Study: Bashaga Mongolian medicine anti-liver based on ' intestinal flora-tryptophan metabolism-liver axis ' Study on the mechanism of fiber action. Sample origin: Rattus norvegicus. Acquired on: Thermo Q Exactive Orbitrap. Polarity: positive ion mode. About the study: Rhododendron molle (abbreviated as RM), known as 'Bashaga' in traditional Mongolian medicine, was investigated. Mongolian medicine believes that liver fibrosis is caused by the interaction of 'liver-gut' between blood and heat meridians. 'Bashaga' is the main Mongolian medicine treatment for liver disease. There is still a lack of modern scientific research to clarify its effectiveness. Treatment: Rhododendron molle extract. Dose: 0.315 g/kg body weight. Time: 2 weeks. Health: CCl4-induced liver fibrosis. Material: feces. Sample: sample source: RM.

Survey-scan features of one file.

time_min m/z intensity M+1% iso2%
9.69 417.3361 1.1e6 - -
9.69 242.2476 1.1e6 - -
9.69 421.7939 1.0e6 - -
9.69 385.2556 9.0e5 - -
9.69 345.2034 6.6e5 - -
9.69 255.0836 5.7e5 - -
9.69 410.8035 4.9e5 - -
9.69 291.1952 4.8e5 - -
9.69 419.3154 4.6e5 - -
9.69 311.2578 2.8e5 - -
9.69 152.9949 1.7e5 - -
9.72 467.3134 8.3e5 - -
9.72 781.5273 6.9e5 - -
9.72 597.4125 5.7e5 - -
9.72 533.3632 5.2e5 - -
9.72 267.2683 3.4e5 - -
9.72 471.3104 3.2e5 - -
9.72 186.0759 3.1e5 - -
9.72 689.4021 3.1e5 - -
9.72 545.3241 1.8e5 - -
9.76 355.2816 2.3e6 - -
9.76 165.0911 1.1e6 - -
9.76 501.3386 5.8e5 - -
9.76 484.3520 5.2e5 - -
9.76 328.2845 5.1e5 - -
9.76 358.2948 4.6e5 - -
9.76 257.1897 4.3e5 - -
9.76 367.3357 2.8e5 - -
9.76 137.1325 2.7e5 - -
9.76 221.1535 2.6e5 - -
9.79 221.1899 2.1e6 - -
9.79 189.1637 2.0e6 - -
9.79 207.1744 2.0e6 - -
9.79 233.1898 2.0e6 - -
9.79 247.2054 1.9e6 - -
9.79 177.1638 1.8e6 - -
9.79 411.3619 1.7e6 31 -
9.79 215.1793 1.4e6 - -
9.79 229.1949 1.3e6 - -
9.79 201.1637 1.2e6 - -
9.79 365.3202 1.2e6 37 -
9.79 245.1898 1.2e6 - -
9.79 440.3600 1.2e6 - -
9.79 175.1482 1.2e6 - -
9.79 336.2741 1.1e6 - -
9.79 149.1325 1.1e6 - -
9.79 191.1793 1.0e6 - -
9.79 163.1481 9.9e5 - -
9.79 195.1745 9.7e5 - -
9.79 631.4539 9.7e5 - -
9.79 205.1587 8.9e5 - -
9.79 341.2296 8.7e5 - -
9.79 133.1013 8.7e5 - -
9.79 482.3975 8.6e5 - -
9.79 354.2999 8.4e5 - -
9.79 737.5009 8.3e5 67 -
9.79 187.1482 8.2e5 - -
9.79 193.1588 8.1e5 - -
9.79 159.1168 7.7e5 - -
9.79 315.2680 7.1e5 - -
9.79 629.4375 6.8e5 - -
9.79 119.0858 6.6e5 - -
9.79 479.2762 6.5e5 - -
9.79 147.1168 6.3e5 - -
9.79 319.2475 6.1e5 - -
9.79 257.2262 6.1e5 - -
9.79 145.1012 5.7e5 - -
9.79 595.3963 5.6e5 - -
9.79 459.3830 5.5e5 - -
9.79 271.2056 5.3e5 - -
9.79 255.2105 5.2e5 - -
9.79 173.1326 5.0e5 - -
9.79 259.2056 4.7e5 - -
9.79 261.2212 4.1e5 - -
9.79 273.2211 4.0e5 - -
9.79 564.4960 3.5e5 - -
9.79 107.0860 3.5e5 - -
9.79 338.3052 3.5e5 - -
9.79 131.0856 3.5e5 - -
9.79 557.3814 3.3e5 - -
9.79 130.1639 3.1e5 - -
9.79 271.2418 3.1e5 - -
9.79 231.2107 3.1e5 - -
9.79 558.3843 3.0e5 - -
9.79 488.3110 2.8e5 - -
9.79 139.1118 2.7e5 - -
9.79 297.2575 2.6e5 - -
9.79 662.4672 2.6e5 - -
9.79 287.2368 2.5e5 - -
9.79 427.2807 2.2e5 - -
9.79 241.1949 2.0e5 - -
9.79 477.3573 1.7e5 - -
9.83 420.3104 2.2e6 31 -
9.83 481.3288 1.2e6 - -
9.83 373.3099 1.2e6 - -
9.83 525.3395 1.0e6 33 -
9.83 461.3623 9.7e5 28 -
9.83 591.3153 8.9e5 - -
9.83 200.2276 8.7e5 - -
9.83 693.4727 7.6e5 - -
9.83 341.3046 5.6e5 - -
9.83 590.3087 5.5e5 - -
9.83 671.4932 3.5e5 - -
9.83 368.4249 3.0e5 - -
9.83 166.9908 2.0e5 - -
9.83 443.1826 1.8e5 - -
9.87 469.3288 2.2e6 32 -
9.87 616.3383 1.7e6 - -
9.87 498.4260 1.3e6 - -
9.87 520.4083 1.2e6 - -
9.87 397.3098 1.1e6 21 -
9.87 110.5220 5.7e5 - -
9.87 504.3770 4.6e5 - -
9.87 388.2223 4.3e5 - -
9.87 702.4985 3.3e5 - -
9.87 201.2332 2.5e5 - -
9.87 305.2473 2.4e5 - -
9.87 775.4361 2.2e5 - -
9.90 255.2317 2.0e6 - -
9.90 219.2107 1.7e6 - -
9.90 287.2579 1.3e6 - -
9.90 451.3182 1.1e6 42 -
9.90 649.4484 9.8e5 - -
9.90 542.5142 6.9e5 40 -
9.90 130.1536 3.1e5 - -
9.90 513.3191 2.1e5 - -
9.90 289.2160 2.0e5 - -
9.94 307.2630 1.6e6 - -
9.94 501.3918 1.1e6 - -
9.94 605.4218 7.6e5 - -
9.94 658.4727 4.9e5 - -
9.94 483.3446 4.5e5 - -
9.94 336.3257 3.8e5 - -
9.94 310.3104 3.0e5 - -
9.94 403.2835 2.8e5 - -
9.94 243.1203 1.7e5 - -
9.97 455.3513 1.0e6 - -
9.97 561.3967 6.1e5 - -
9.97 512.5033 4.5e5 - -
10.01 389.3048 1.4e6 - -
10.01 387.2889 1.1e6 - -
10.01 614.4466 9.3e5 - -
10.01 433.3407 9.2e5 - -
10.01 426.2739 9.0e5 - -
10.01 393.3505 7.8e5 36 -
10.01 435.3465 5.5e5 - -
10.01 353.2661 4.9e5 - -
10.01 405.2992 4.3e5 - -
10.01 495.3891 3.3e5 - -
10.01 539.4148 2.7e5 - -
10.01 572.3655 2.5e5 - -
10.05 455.3141 1.9e6 44 -
10.05 441.2977 1.9e6 39 -
10.05 473.3447 1.3e6 - -
10.05 401.3416 1.1e6 - -
10.05 550.3866 9.9e5 39 -
10.05 419.3518 9.7e5 - -
10.05 525.3158 9.6e5 - -
10.05 578.4201 9.1e5 - -
10.05 517.3709 8.2e5 - -
10.05 413.3414 7.3e5 - -
10.05 503.3338 5.9e5 - -
10.05 383.3671 5.8e5 - -
10.05 499.2819 4.9e5 - -
10.05 451.3626 4.6e5 - -
10.05 438.2738 2.5e5 - -
10.05 662.4093 1.9e5 - -
10.08 371.2943 2.3e6 29 -
10.08 570.4206 1.3e6 25 -
10.08 411.2868 1.2e6 - -
10.08 303.2316 1.2e6 - -
10.08 413.3046 1.1e6 - -
10.08 429.3184 1.1e6 - -
10.08 395.3306 7.1e5 - -
10.08 467.2769 5.6e5 - -
10.08 437.3027 5.0e5 - -
10.08 445.2938 4.0e5 - -
10.08 185.0076 2.1e5 - -
10.12 397.3424 2.4e6 - -
10.12 322.2739 2.2e6 - -
10.12 319.2841 1.5e6 - -
10.12 341.2661 1.4e6 - -
10.12 363.3105 1.1e6 - -
10.12 415.3205 9.3e5 - -
10.12 385.2922 8.2e5 - -
10.12 297.2405 7.9e5 - -
10.12 380.3367 7.5e5 - -
10.12 725.4273 5.2e5 - -
10.12 415.2837 2.9e5 - -
10.12 210.9977 2.0e5 - -
10.12 573.4506 2.0e5 - -
10.15 526.3946 1.7e6 34 -
10.15 483.3816 7.9e5 - -
10.15 531.3482 7.0e5 - -
10.15 395.2942 6.5e5 - -
10.15 339.3045 5.3e5 - -
10.15 311.1850 2.0e5 - -
10.19 269.2474 1.1e6 - -
10.19 515.3531 1.0e6 - -
10.19 425.3784 7.6e5 - -
